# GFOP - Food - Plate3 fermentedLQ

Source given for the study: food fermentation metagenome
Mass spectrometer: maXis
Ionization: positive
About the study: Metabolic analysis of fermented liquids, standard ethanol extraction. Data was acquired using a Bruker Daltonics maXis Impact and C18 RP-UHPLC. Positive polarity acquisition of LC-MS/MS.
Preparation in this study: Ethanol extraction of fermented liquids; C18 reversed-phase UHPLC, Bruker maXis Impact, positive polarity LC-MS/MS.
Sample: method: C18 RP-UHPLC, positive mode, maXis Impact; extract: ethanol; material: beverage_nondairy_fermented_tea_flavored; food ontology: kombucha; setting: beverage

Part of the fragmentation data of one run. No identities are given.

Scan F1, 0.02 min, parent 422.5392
strong (>30%): 131.000 149.011 167.022
medium (5-30%): 98.976 180.989 413.978

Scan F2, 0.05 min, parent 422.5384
strong (>30%): 130.999 149.011 167.024
medium (5-30%): 393.965 413.979

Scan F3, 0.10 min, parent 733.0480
strong (>30%): 377.014 622.030 644.007
medium (5-30%): 131.002 149.010 167.025 386.024 602.022 623.022 641.000 643.943

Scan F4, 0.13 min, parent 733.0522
strong (>30%): 131.002 377.018 622.030 644.014
medium (5-30%): 115.036 149.012 167.025 602.014 623.033

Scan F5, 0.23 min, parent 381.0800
strong (>30%): 203.051 381.079
medium (5-30%): 143.018 155.019 161.029 173.029 219.027
weak (<5%): 127.037 162.033 185.033 185.968 191.040 201.016 204.053 221.050 249.046 267.054

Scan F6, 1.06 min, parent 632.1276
strong (>30%): 139.038 307.081 329.061
medium (5-30%): 140.043 151.038 169.051 181.049 308.080 330.067
weak (<5%): 163.038 289.071 309.091 329.020 347.071 363.034 381.049

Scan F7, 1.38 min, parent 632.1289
strong (>30%): 139.038 307.081 329.062
medium (5-30%): 140.043 151.039 169.049 181.049 277.035 289.070 308.083 330.064 363.036
weak (<5%): 163.037 335.053 347.079 393.055

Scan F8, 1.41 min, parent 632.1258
strong (>30%): 139.038 307.081 329.063
medium (5-30%): 140.041 151.041 169.048 181.052 289.067 308.084 347.073
weak (<5%): 223.060 251.037 277.033 309.085 323.063 330.069 335.056 344.067 363.038

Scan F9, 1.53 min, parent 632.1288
strong (>30%): 139.038 307.080 329.062
medium (5-30%): 140.042 151.039 169.049 181.050 289.070 308.083 330.067
weak (<5%): 141.050 163.040 223.060 247.062 290.077 291.085 307.015 309.085 326.058 335.059 345.034 347.073 363.040 364.045 375.037 381.052 513.073 531.082

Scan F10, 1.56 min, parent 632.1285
strong (>30%): 139.039 307.082 329.062
medium (5-30%): 140.042 151.037 169.049 181.048 289.071 308.083 330.068 363.037
weak (<5%): 127.037 163.038 182.053 223.061 290.073 309.086 326.057 335.058 344.068 345.030 347.073 364.036 381.052 393.046 513.077 531.081

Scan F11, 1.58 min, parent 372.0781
strong (>30%): 139.038
medium (5-30%): 130.996 140.039 149.012 163.038 206.996 213.010 225.007 231.017 243.019 257.030 261.027 273.030 291.025 363.040

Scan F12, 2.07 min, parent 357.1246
strong (>30%): 195.088
medium (5-30%): 131.001 138.066 145.029 149.011 163.037 167.025 196.090
weak (<5%): 181.058 232.070 241.077 283.067

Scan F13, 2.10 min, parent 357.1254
strong (>30%): 163.039 195.087
medium (5-30%): 131.000 138.068 145.027 149.014 151.096 163.073 167.021 196.090 343.082
weak (<5%): 241.079

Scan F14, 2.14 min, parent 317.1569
strong (>30%): 105.033 149.061
medium (5-30%): 150.062 165.056 171.099
weak (<5%): 102.091 106.040

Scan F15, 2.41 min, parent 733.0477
strong (>30%): 377.014 622.026 644.010
medium (5-30%): 115.034 131.000 149.011 167.019 386.026 602.016 623.029

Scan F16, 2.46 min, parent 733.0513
strong (>30%): 149.013 377.014 622.032 644.011
medium (5-30%): 115.036 131.002 167.022 381.068 602.021 623.023 645.007

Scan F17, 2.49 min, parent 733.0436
strong (>30%): 149.012 377.019 622.029 644.011
medium (5-30%): 115.037 131.001 167.019 386.022 602.019 623.028 645.027

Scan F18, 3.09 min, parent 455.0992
strong (>30%): 139.038
medium (5-30%): 129.064 140.044 147.043 147.113 163.042 169.135 209.013 227.022 245.031 303.048 329.031 343.232 347.041 348.043 365.053 366.057
weak (<5%): 197.129 273.079 321.059 343.045 442.302

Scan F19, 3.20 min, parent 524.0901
strong (>30%): 139.038 289.071 481.077
medium (5-30%): 140.044 151.039 153.018 163.037 205.047 212.992 226.988 244.995 263.003 290.079 303.007 319.032 321.017 327.021 345.028 363.038 364.035 371.030 377.017 381.051 383.030 389.019 407.029 482.080 515.046

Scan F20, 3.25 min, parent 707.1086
strong (>30%): 139.039 289.071
medium (5-30%): 140.040 151.038 153.020 163.041 205.047 290.080 307.082 327.020 345.030 347.007 363.039 377.019 381.044 389.017 497.039 515.053 516.056 533.062 547.040 622.031 685.069 686.076
weak (<5%): 364.054 365.021 383.035 687.083

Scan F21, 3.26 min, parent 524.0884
strong (>30%): 139.039 289.068
medium (5-30%): 140.041 151.037 153.018 163.040 179.070 205.050 208.975 213.006 226.991 237.006 244.999 263.009 290.071 303.004 321.020 345.029 347.009 363.044 371.035 377.022 381.051 383.030 481.076 482.081 497.040 515.052

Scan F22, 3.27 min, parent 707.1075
strong (>30%): 139.039 289.070
medium (5-30%): 151.036 153.019 163.038 290.074 345.031 363.040 381.045 383.028 497.046 515.055 516.055 685.067
weak (<5%): 140.042 205.046 255.022 271.060 327.021 347.004 364.048 377.012 547.050 644.025 667.049

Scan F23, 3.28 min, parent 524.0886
strong (>30%): 139.039 289.071
medium (5-30%): 131.050 153.018 163.039 179.069 205.048 226.987 244.995 255.014 263.004 303.010 319.030 327.017 337.099 345.032 363.040 364.039 377.028 381.049 389.012 407.031 481.077 515.050
weak (<5%): 151.039 208.976 301.022 339.004

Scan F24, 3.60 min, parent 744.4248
strong (>30%): 243.110 285.156 302.179 356.197 413.214 498.307 526.298 625.366
medium (5-30%): 132.076 143.116 171.113 226.084 303.186 311.176 339.166 357.193 396.185 414.212 460.274 481.279 492.246 509.272 510.272 512.283 527.306 608.343 626.374 744.422

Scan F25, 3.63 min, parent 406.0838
strong (>30%): 303.050
medium (5-30%): 201.001 203.019 219.017 237.027 304.054 305.054 359.008 365.082 377.016 395.029 396.036
weak (<5%): 128.984 177.006 177.055 185.011 220.020 261.031 291.038 383.091

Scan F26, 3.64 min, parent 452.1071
strong (>30%): 303.050
medium (5-30%): 153.020 237.027 304.054 305.059 325.062 347.061 365.071 377.022 395.025 406.080
weak (<5%): 158.995 165.054 185.016 192.046 219.025 255.064 279.046 287.051

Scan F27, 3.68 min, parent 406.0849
strong (>30%): 303.049
medium (5-30%): 192.046 201.008 219.020 237.028 304.056 377.021 395.029
weak (<5%): 112.990 116.984 136.076 137.024 143.002 158.996 161.007 177.009 179.025 183.036 185.016 189.012 220.026 255.038 257.043 287.043 291.039 305.049 359.007 396.035

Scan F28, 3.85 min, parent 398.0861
strong (>30%): 287.055
medium (5-30%): 201.008 219.018 237.028 288.058 361.025 379.034
weak (<5%): 98.973 110.973 143.001 153.027 161.012 163.075 170.993 183.041 185.011 189.007 203.020 238.031 245.033 255.041 273.031 289.058 293.055 343.012 365.070 380.035 383.084

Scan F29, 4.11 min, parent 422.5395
strong (>30%): 131.001 149.013 167.020 287.053 288.058
medium (5-30%): 152.069 194.092

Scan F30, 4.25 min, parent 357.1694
strong (>30%): 137.059 153.055 163.076 179.069
medium (5-30%): 122.040 131.051 133.060 135.042 138.062 145.055 147.045 157.065 157.102 159.081 161.057 175.075 177.087 180.074 185.095 193.085 201.092 207.103 217.122

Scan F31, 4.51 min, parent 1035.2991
strong (>30%): 147.044 287.056 309.098
medium (5-30%): 129.053 145.049 148.047 165.055 279.089 288.059 291.089 310.100 441.141
weak (<5%): 85.028 115.037 127.038 133.046 163.060 166.058 179.052 225.073 243.081 261.076 286.961 289.064 292.086 293.104 311.110 455.156

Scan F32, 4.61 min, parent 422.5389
strong (>30%): 131.000 149.013 153.054 167.023 167.069 179.072
medium (5-30%): 112.990 123.045 137.060 149.060 193.085 331.957 393.972

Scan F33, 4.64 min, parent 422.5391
strong (>30%): 131.002 149.012
medium (5-30%): 98.976 112.988 123.044 153.016 153.054 167.020 167.071 393.970

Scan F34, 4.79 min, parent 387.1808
strong (>30%): 207.101
medium (5-30%): 115.052 133.065 137.062 143.046 147.080 163.074 167.071 175.076 176.081 192.079 193.086 208.104

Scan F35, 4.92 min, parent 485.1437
strong (>30%): 163.038
medium (5-30%): 131.049 135.044 136.078 145.027 164.044 409.059
weak (<5%): 117.034 167.073

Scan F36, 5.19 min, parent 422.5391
strong (>30%): 131.001 149.012 167.022
medium (5-30%): 98.976

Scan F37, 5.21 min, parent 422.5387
strong (>30%): 131.000 149.012 167.019
medium (5-30%): 98.974 112.991 137.061 203.046 289.945

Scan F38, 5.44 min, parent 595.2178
strong (>30%): 153.017 275.164 319.081 443.205
medium (5-30%): 137.132 139.038 151.040 154.024 163.040 181.050 182.053 223.062 263.162 276.169 277.173 287.164 288.169 301.072 305.178 320.084 337.107 425.192 444.210 595.219
weak (<5%): 140.040

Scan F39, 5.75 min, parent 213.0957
strong (>30%): 137.059
medium (5-30%): 94.042 122.037 131.001 149.011 167.021
weak (<5%): 105.034 138.065

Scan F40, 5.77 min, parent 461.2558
strong (>30%): 137.059 251.059 269.069
medium (5-30%): 138.064 194.059 214.074 233.047 235.098 244.103 252.061 264.120 270.072 287.080 314.165 314.663
weak (<5%): 185.084 193.018 203.067 211.028 215.079 255.051 255.114 272.059 273.059 291.089 309.101 333.136 351.147

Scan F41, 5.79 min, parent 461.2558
strong (>30%): 137.059 251.058 269.069
medium (5-30%): 131.002 138.063 139.038 143.051 149.011 185.078 233.048 234.053 270.073 287.038 287.083 314.165 314.665 387.126 388.133
weak (<5%): 167.025 313.152

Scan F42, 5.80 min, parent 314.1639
strong (>30%): 105.033 137.060 149.060
medium (5-30%): 138.063 145.063 149.012 150.061 177.092
weak (<5%): 122.034 131.001 167.029 202.103 239.048 251.056

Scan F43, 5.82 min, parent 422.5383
strong (>30%): 131.001 149.011 167.025
medium (5-30%): 100.994 133.066 331.953 393.968 415.971

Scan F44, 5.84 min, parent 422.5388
strong (>30%): 107.048 131.001 149.011 167.025
medium (5-30%): 133.063

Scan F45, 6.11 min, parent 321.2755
strong (>30%): 209.151
medium (5-30%): 210.152 321.277
weak (<5%): 123.117 127.072 131.004 139.073 145.053 149.009 167.022

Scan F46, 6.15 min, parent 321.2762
strong (>30%): 209.150
medium (5-30%): 127.072 210.153 321.276
weak (<5%): 139.072

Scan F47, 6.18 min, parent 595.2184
strong (>30%): 139.038 275.165 287.163
medium (5-30%): 137.132 140.042 163.038 276.169 288.167 301.068 425.196 426.199
weak (<5%): 81.071 121.032 139.003 151.040 153.019 164.044 177.054 219.100 299.163 443.201

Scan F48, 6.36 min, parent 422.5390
strong (>30%): 131.000 149.011 167.023
medium (5-30%): 112.991 276.982 377.014 393.979 415.973

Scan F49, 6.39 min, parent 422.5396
strong (>30%): 131.000 149.011 167.024 275.163
medium (5-30%): 112.992 153.002 180.989 185.033 303.087 331.955

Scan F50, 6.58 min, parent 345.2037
strong (>30%): 137.060 138.063 251.060 345.205
medium (5-30%): 105.032 122.036 163.078 193.018 197.012 199.034 233.048 252.063 254.043 255.053 257.033 269.068 270.072 272.054 273.063

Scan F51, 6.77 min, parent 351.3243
strong (>30%): 127.072 239.197 351.322
medium (5-30%): 128.077 149.009 167.026
weak (<5%): 131.002
